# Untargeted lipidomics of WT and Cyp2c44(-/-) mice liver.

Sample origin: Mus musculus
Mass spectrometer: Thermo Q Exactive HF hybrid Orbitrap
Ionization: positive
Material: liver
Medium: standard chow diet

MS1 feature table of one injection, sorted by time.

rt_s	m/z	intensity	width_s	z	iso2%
26	227.2003	1.8e6	34	-	-
26	225.1846	1.8e6	34	-	-
26	221.1170	1.8e6	34	-	-
26	239.1277	1.5e6	34	-	-
26	274.2737	1.4e6	28	1	-
26	241.1432	1.3e6	34	-	-
26	207.1013	1.1e6	34	-	-
26	228.1593	9.7e5	35	-	-
26	251.2003	9.4e5	34	-	-
27	221.1898	5.5e6	33	1	-
27	265.2523	4.7e6	31	-	-
27	211.1689	2.1e6	34	-	-
27	237.1483	1.9e6	34	-	-
27	201.1633	7.7e6	33	-	-
27	239.2367	6.0e6	29	-	-
27	285.2783	3.3e6	30	1	-
27	241.1948	2.9e6	33	-	-
27	237.1847	2.8e6	34	-	-
27	245.2261	1.6e6	33	1	-
28	203.1792	9.2e6	33	-	-
28	211.1326	5.6e6	34	-	-
28	235.1690	4.0e6	34	-	-
28	237.2210	2.9e6	31	1	10
28	227.1276	1.8e6	34	-	-
29	241.2159	1.6e6	34	-	-
29	208.1409	1.1e6	33	-	-
29	229.2160	1.0e6	29	-	-
32	221.1397	4.1e6	10	-	-
32	213.1482	1.7e6	34	1	-
32	231.1591	1.3e6	33	-	-
32	220.1774	1.2e6	33	-	-
32	229.1433	9.4e5	35	-	-
35	334.1862	3.5e6	31	-	-
35	318.1914	3.4e6	42	-	-
35	304.1757	1.8e6	42	-	-
35	288.1808	1.7e6	42	1	-
35	274.1651	1.5e6	43	-	-
35	262.1651	1.3e6	34	-	-
35	260.1495	1.2e6	43	-	-
35	316.1757	1.0e6	45	-	-
35	272.1495	9.7e5	43	1	-
35	248.1494	9.3e5	23	-	-
35	278.1600	9.3e5	28	-	-
51	202.2164	1.8e6	43	-	-
56	203.2233	1.7e6	43	1	-
75	243.1831	1.9e6	5	-	-
76	292.2020	9.6e5	11	-	-
77	204.1705	7.9e6	12	1	-
77	271.2129	1.1e6	11	-	-
77	220.1809	1.1e6	11	-	-
78	241.2022	4.8e6	9	1	-
79	770.8522	8.0e6	6	1	5
79	378.8999	7.9e6	8	1	7
79	265.1117	7.5e6	8	1	4
79	446.8870	7.4e6	8	1	7
79	838.8399	6.3e6	6	1	4
79	514.8743	5.5e6	8	-	-
79	285.2284	5.1e6	8	1	-
79	216.9227	4.4e6	8	-	-
79	906.8275	4.0e6	6	1	-
79	582.8623	4.0e6	8	-	-
79	420.8845	3.2e6	8	-	-
79	650.8508	3.2e6	8	-	-
79	352.8973	2.9e6	8	-	-
79	974.8137	2.5e6	6	-	-
79	488.8716	2.5e6	8	-	-
79	718.8384	2.4e6	6	-	-
79	556.8598	2.0e6	8	-	-
79	1042.8014	2.0e6	5	-	-
79	786.8262	1.9e6	6	1	-
79	624.8479	1.7e6	8	-	-
79	854.8137	1.4e6	6	-	-
79	692.8355	1.3e6	8	-	-
79	203.1752	1.3e6	8	-	-
79	1110.7871	1.3e6	5	-	-
79	760.8235	1.1e6	8	-	-
79	922.8015	1.0e6	5	-	-
79	804.8460	9.4e5	5	-	-
79	736.8584	9.1e5	5	-	-
80	310.9127	5.7e6	8	-	-
80	287.2077	4.0e6	8	1	-
80	331.2339	2.5e6	12	1	-
80	202.1798	1.7e6	10	-	-
80	239.1866	1.6e6	10	-	-
80	284.9100	1.5e6	8	-	-
80	273.0708	1.3e6	8	-	-
80	422.8813	1.1e6	8	3	-
80	354.8942	9.3e5	8	-	-
81	283.2128	4.3e6	10	1	-
81	212.1756	3.8e6	9	1	-
81	225.2074	2.6e6	11	-	-
81	393.2093	1.9e6	7	-	-
81	497.2347	1.8e6	27	1	-
81	316.9845	1.7e6	7	-	-
81	210.0500	1.7e6	6	-	-
81	200.1754	1.5e6	12	1	-
81	218.9197	1.5e6	8	-	-
81	349.1833	1.5e6	17	-	-
81	437.2351	1.5e6	8	-	-
81	388.2537	1.4e6	14	-	-
81	432.2796	1.4e6	15	1	-
81	312.0405	1.3e6	7	-	-
81	481.2613	1.2e6	7	-	-
81	476.3055	1.1e6	14	1	-
81	270.9776	1.0e6	6	-	-
81	208.1304	1.0e6	8	-	-
81	467.2457	1.0e6	7	-	-
81	520.3318	1.0e6	12	1	-
81	291.0699	9.4e5	8	-	-
83	305.1572	1.8e6	16	-	-
83	261.1313	1.3e6	16	-	-
83	541.2612	1.2e6	8	-	-
83	344.2273	1.1e6	13	-	-
83	214.1411	1.1e6	7	-	-
83	237.2073	1.1e6	10	-	-
84	217.1046	2.2e6	8	-	-
85	269.1973	2.5e6	6	-	-
85	321.1898	2.3e6	11	-	-
85	313.2233	1.8e6	5	-	-
86	343.2338	7.4e6	6	1	-
86	200.1449	2.1e6	8	-	-
86	311.0891	3.1e6	8	-	-
86	269.2336	1.2e6	8	-	-
86	223.0940	1.0e6	6	-	-
87	295.1151	4.8e6	10	-	-
87	265.1046	3.6e6	7	-	-
87	283.1152	3.3e6	6	-	-
87	243.2179	2.7e6	14	-	-
87	281.0785	2.4e6	8	-	-
87	299.0891	2.1e6	5	-	-
87	531.3366	2.0e6	4	-	-
88	293.1367	4.8e6	9	-	-
88	267.1209	4.2e6	10	-	-
88	277.1046	3.3e6	6	-	-
88	357.1308	3.2e6	7	-	-
88	321.1308	2.2e6	16	-	-
88	291.1201	2.0e6	7	-	-
88	293.0784	2.0e6	6	-	-
88	325.1048	1.9e6	10	-	-
88	355.1152	1.8e6	18	-	-
88	283.0942	1.7e6	7	-	-
88	253.1050	1.7e6	7	-	-
88	257.2335	1.5e6	11	-	-
88	369.1308	1.3e6	14	-	-
88	329.1360	1.3e6	6	-	-
88	307.0941	1.2e6	4	-	-
88	357.1519	1.2e6	7	-	-
88	220.1179	1.1e6	7	-	-
88	367.1152	1.1e6	6	-	-
88	337.1048	1.1e6	10	-	-
88	281.0993	1.1e6	4	-	-
88	313.1046	1.1e6	4	-	-
88	355.1358	9.9e5	6	-	-
89	255.1226	9.7e6	9	1	-
89	292.1752	8.3e6	11	-	-
89	213.1119	7.9e6	11	1	-
89	341.1572	6.8e6	7	1	-
89	311.1469	5.9e6	11	1	-
89	213.2071	5.6e6	11	-	-
89	279.1202	5.4e6	6	-	-
89	309.1308	4.0e6	10	-	-
89	339.1413	3.8e6	10	-	-
89	295.0942	3.5e6	6	-	-
89	355.1737	3.5e6	12	-	-
89	297.1323	2.8e6	12	-	-
89	409.1830	2.8e6	19	-	-
89	337.1255	2.6e6	7	-	-
89	453.2090	2.6e6	23	-	-
89	215.2230	2.5e6	14	-	-
89	365.1569	2.4e6	19	-	-
89	395.1674	2.3e6	12	-	-
89	234.1335	2.1e6	10	-	-
89	315.1088	2.0e6	7	-	-
89	201.1118	1.8e6	12	-	-
89	353.0996	1.7e6	7	-	-
89	327.1204	1.6e6	11	-	-
89	325.1258	1.6e6	7	-	-
89	371.1683	1.5e6	11	-	-
89	271.1167	1.3e6	7	-	-
89	369.1519	1.1e6	9	-	-
89	367.1360	1.1e6	4	-	-
89	259.1176	1.0e6	7	-	-
89	411.1410	1.0e6	7	-	-
89	313.1265	1.0e6	5	-	-
89	308.2063	9.6e5	8	-	-
90	269.1381	9.1e6	11	1	-
90	286.1648	8.1e6	14	1	-
90	276.1440	6.5e6	11	-	-
90	350.2171	5.0e6	11	-	-
90	337.1621	3.8e6	9	-	-
90	338.2170	3.5e6	11	-	-
90	348.1652	3.4e6	9	-	-
90	232.1542	3.3e6	10	-	-
90	353.1569	2.8e6	15	-	-
90	380.1910	2.7e6	8	-	-
90	367.1728	2.5e6	18	-	-
90	306.1544	2.3e6	12	-	-
90	383.1676	2.1e6	16	-	-
90	351.1412	2.0e6	10	-	-
90	264.1804	1.9e6	11	-	-
90	273.1332	1.8e6	11	-	-
90	211.0963	1.7e6	13	-	-
90	315.1434	1.7e6	11	-	-
90	353.1357	1.5e6	8	-	-
90	307.1151	1.4e6	8	-	-
90	413.1782	1.4e6	12	-	-
90	304.1390	1.3e6	10	-	-
90	309.1097	1.2e6	7	-	-
90	483.2192	1.2e6	10	-	-
90	294.1909	1.2e6	10	-	-
90	434.2021	1.1e6	11	-	-
90	399.1412	1.0e6	21	-	-
90	469.2035	1.0e6	7	-	-
90	425.1776	9.8e5	5	-	-
90	315.1801	6.1e6	15	-	-
90	362.1807	5.3e6	11	-	-
90	225.1120	5.1e6	14	-	-
90	350.1806	5.0e6	11	-	-
90	230.1386	4.6e6	11	-	-
90	288.1441	4.5e6	11	-	-
90	299.1487	4.3e6	15	-	-
90	209.1170	4.3e6	16	-	-
90	406.2069	4.1e6	24	-	-
90	243.1226	4.0e6	15	-	-
90	251.1271	4.0e6	16	-	-
90	245.1383	3.8e6	11	-	-
90	281.1377	3.3e6	13	-	-
90	287.1487	3.1e6	13	-	-
90	344.1695	2.9e6	14	-	-
90	329.1584	2.9e6	11	-	-
90	308.1702	2.8e6	12	-	-
90	300.1440	2.8e6	11	-	-
90	291.1797	1.8e6	10	-	-
90	395.2042	1.7e6	22	-	-
90	264.1441	1.7e6	8	-	-
90	360.1649	1.6e6	12	-	-
90	316.1390	1.5e6	9	-	-
90	317.1595	1.4e6	11	-	-
90	397.1613	1.3e6	9	-	-
90	335.1461	1.3e6	14	-	-
90	424.2538	1.3e6	14	-	-
90	266.1597	1.1e6	6	-	-
90	275.1491	1.1e6	8	-	-
90	244.1179	1.1e6	8	-	-
90	359.1693	1.1e6	11	-	-
90	338.1807	1.0e6	9	-	-
90	333.1907	1.0e6	6	-	-
90	485.2350	9.9e5	14	-	-
90	585.2885	9.9e5	11	-	-
90	422.2020	9.7e5	10	-	-
90	319.1751	9.2e5	5	-	-
91	320.1703	9.6e6	11	1	-
91	404.2273	8.0e6	24	-	-
91	313.1630	7.5e6	12	-	-
91	276.1804	6.8e6	17	-	-
91	257.1382	6.7e6	11	1	-
91	390.2483	5.7e6	34	1	-
91	248.1492	5.2e6	11	-	-
91	318.1549	4.1e6	20	-	-
91	381.1882	4.0e6	16	-	-
91	343.1740	4.0e6	16	-	-
91	323.1466	3.7e6	12	-	-
91	285.1327	3.4e6	11	-	-
91	399.1992	3.3e6	17	-	-
91	352.1963	3.1e6	16	-	-
91	324.2015	2.8e6	10	-	-
91	242.1386	2.7e6	10	-	-
91	280.1753	2.6e6	9	-	-
91	394.2069	2.6e6	24	-	-
91	327.1421	2.4e6	11	-	-
91	330.1543	2.4e6	14	-	-
91	404.1911	2.3e6	15	-	-
91	237.1120	2.0e6	13	-	-
91	464.2850	2.0e6	37	-	-
91	413.2156	2.0e6	22	-	-
91	533.3253	1.7e6	4	-	-
91	439.1932	1.6e6	18	-	-
91	241.1069	1.6e6	12	-	-
91	400.1957	1.4e6	16	-	-
91	415.1943	1.4e6	12	-	-
91	256.1178	1.3e6	9	-	-
91	393.1877	1.3e6	17	-	-
91	381.1517	1.3e6	14	-	-
91	467.2249	1.3e6	17	-	-
91	427.1939	1.2e6	14	-	-
91	429.2099	1.2e6	7	-	-
91	416.1907	1.1e6	11	-	-
91	305.1354	1.1e6	6	-	-
91	354.2115	1.1e6	8	-	-
91	278.1959	1.1e6	8	-	-
91	509.2344	9.8e5	9	-	-
91	378.1755	9.7e5	8	-	-
91	377.2158	9.2e5	8	-	-
91	525.2667	9.1e5	12	-	-
91	305.1948	9.1e5	10	-	-
91	412.2540	9.0e5	5	-	-
92	374.1804	3.7e6	15	-	-
92	258.1336	3.6e6	12	-	-
92	229.1070	3.4e6	11	-	-
92	418.2069	3.1e6	16	-	-
92	366.2118	3.0e6	12	-	-
92	391.2149	2.5e6	21	-	-
92	298.1647	2.4e6	11	-	-
92	339.1205	2.2e6	11	-	-
92	373.2217	2.0e6	21	-	-
92	389.2164	1.4e6	10	-	-
92	480.2437	1.4e6	24	-	-
92	218.1386	1.3e6	12	-	-
92	424.2172	1.3e6	15	-	-
92	492.2447	1.2e6	13	-	-
92	251.1849	1.2e6	8	-	-
92	538.2859	1.2e6	24	-	-
92	231.1226	1.2e6	16	-	-
92	205.1220	1.2e6	14	-	-
92	386.1808	1.1e6	11	-	-
92	408.2588	1.1e6	34	-	-
92	204.1229	1.1e6	11	-	-
92	356.1687	1.1e6	7	-	-
92	506.2238	1.0e6	9	-	-
92	207.1014	1.0e6	9	-	-
92	349.1616	1.0e6	14	-	-
92	446.2014	9.8e5	7	-	-
92	270.1334	9.6e5	5	-	-
93	259.1539	2.3e6	10	-	-
93	392.1914	2.3e6	18	-	-
93	444.2220	2.2e6	22	-	-
93	411.1989	2.2e6	16	-	-
93	457.2411	2.1e6	18	-	-
93	317.1954	1.6e6	13	-	-
93	494.2605	1.3e6	33	-	-
93	473.2356	9.4e5	14	-	-
94	246.1336	6.6e6	9	-	-
94	372.2010	5.7e6	20	1	-
94	327.1799	4.4e6	30	-	-
94	462.2328	3.8e6	16	1	-
94	357.1905	3.7e6	20	-	-
94	476.2485	3.1e6	28	-	-
94	328.1747	3.0e6	17	-	-
94	480.2795	2.1e6	23	-	-
94	379.1723	2.1e6	16	-	-
94	448.2173	2.0e6	20	-	-
94	430.2066	1.8e6	20	-	-
94	436.2175	1.7e6	12	-	-
94	304.1921	1.4e6	5	-	-
94	221.1171	1.4e6	20	-	-
94	460.2172	1.3e6	18	-	-
94	471.2194	1.3e6	15	-	-
94	307.1524	1.3e6	22	-	-
94	272.1568	1.1e6	16	-	-
94	347.2062	9.3e5	10	-	-
95	406.2430	8.7e6	15	1	-
95	256.1544	8.6e6	8	1	-
95	239.1277	8.1e6	11	1	-
95	388.1958	5.2e6	16	1	-
95	358.1854	4.8e6	20	1	-
95	382.2433	4.2e6	11	-	-
95	402.2116	4.2e6	23	1	-
95	270.1699	3.6e6	9	-	-
95	215.1277	3.2e6	24	-	-
95	295.1530	3.0e6	19	-	-
95	520.2748	2.9e6	30	-	-
95	401.2159	2.5e6	26	-	-
95	331.1754	2.3e6	13	-	-
95	474.2329	2.2e6	22	-	-
95	439.2302	2.1e6	24	-	-
95	303.1799	2.1e6	18	-	-
95	262.1285	1.8e6	12	-	-
95	405.2303	1.8e6	24	-	-
95	403.1723	1.6e6	11	-	-
95	370.1854	1.2e6	17	-	-
95	459.2196	1.2e6	25	-	-
95	504.2448	1.2e6	20	-	-
95	431.2267	1.0e6	11	-	-
95	426.2328	1.0e6	12	-	-
96	253.1433	7.1e6	13	1	-
96	273.1695	6.0e6	9	-	-
96	314.1592	5.7e6	12	1	-
96	387.1990	5.2e6	12	-	-
96	432.2224	4.8e6	32	-	-
96	325.1634	4.5e6	20	-	-
96	422.2379	4.4e6	20	-	-
96	385.1833	4.0e6	16	-	-
96	203.2230	2.5e6	16	-	-
96	534.2901	1.9e6	43	-	-
96	361.2217	1.5e6	24	-	-
96	375.2008	1.3e6	15	-	-
96	496.2751	1.2e6	22	-	-
96	509.2756	1.1e6	33	-	-
96	471.2576	1.0e6	21	-	-
96	550.2862	1.0e6	25	-	-
96	446.2378	5.3e6	25	-	-
96	386.2162	3.6e6	22	-	-
96	223.1328	2.9e6	23	-	-
96	265.1432	1.9e6	26	-	-
96	235.1327	1.7e6	20	-	-
97	271.1539	6.2e6	26	-	-
97	397.1831	3.8e6	15	-	-
97	482.2590	3.1e6	11	-	-
97	341.1362	2.0e6	14	-	-
97	540.3013	1.4e6	19	-	-
